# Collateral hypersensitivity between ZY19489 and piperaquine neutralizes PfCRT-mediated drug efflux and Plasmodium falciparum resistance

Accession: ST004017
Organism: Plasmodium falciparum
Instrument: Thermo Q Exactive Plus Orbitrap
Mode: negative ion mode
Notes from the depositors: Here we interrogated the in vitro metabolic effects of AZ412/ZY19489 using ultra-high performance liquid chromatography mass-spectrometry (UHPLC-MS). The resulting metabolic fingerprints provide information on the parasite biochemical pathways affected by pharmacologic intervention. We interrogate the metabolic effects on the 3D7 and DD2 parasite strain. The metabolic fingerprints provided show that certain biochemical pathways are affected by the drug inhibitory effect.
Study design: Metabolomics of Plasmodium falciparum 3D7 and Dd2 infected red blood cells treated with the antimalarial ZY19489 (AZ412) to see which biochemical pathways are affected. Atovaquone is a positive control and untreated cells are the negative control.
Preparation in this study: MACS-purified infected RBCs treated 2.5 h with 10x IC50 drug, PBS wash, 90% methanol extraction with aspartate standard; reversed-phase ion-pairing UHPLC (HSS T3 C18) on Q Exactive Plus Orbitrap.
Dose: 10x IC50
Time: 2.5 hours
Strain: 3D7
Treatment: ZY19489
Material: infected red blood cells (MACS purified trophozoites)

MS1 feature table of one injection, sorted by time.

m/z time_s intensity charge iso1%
511.413 1092 2.0e5 1 33
254.177 1092 1.7e5 1 20
388.292 1092 1.5e5 - -
320.237 1092 1.1e5 - -
541.424 1092 1.1e5 1 31
482.207 1092 1.1e5 - -
352.248 1092 1.0e5 1 24
542.455 1092 9.6e4 1 39
541.351 1092 9.5e4 1 29
255.125 1092 7.0e4 - -
333.196 1092 6.2e4 - -
348.165 1092 6.5e5 1 14
366.264 1092 6.1e5 1 19
347.169 1092 3.1e5 1 12
317.209 1092 2.9e5 1 17
443.387 1092 2.2e5 1 29
591.510 1092 1.6e5 1 41
404.301 1092 1.5e5 1 20
568.507 1092 1.3e5 1 29
514.460 1092 1.2e5 1 39
543.439 1092 1.0e5 1 35
330.266 1092 9.4e4 - -
344.282 1092 9.3e4 - -
399.203 1092 8.9e4 - -
360.294 1092 8.0e4 - -
527.408 1092 7.9e4 1 30
304.177 1092 7.8e4 - -
460.289 1092 7.2e4 1 47
403.304 1092 6.8e4 - -
529.424 1092 6.5e4 - -
351.165 1092 6.4e4 - -
526.460 1092 6.4e4 - -
399.287 1092 5.9e4 - -
257.188 1093 1.5e5 1 17
318.193 1093 1.2e5 - -
541.387 1093 6.6e4 - -
360.240 1093 6.6e4 - -
348.202 1093 5.7e5 1 17
527.444 1093 2.8e5 1 32
485.325 1093 1.9e5 1 26
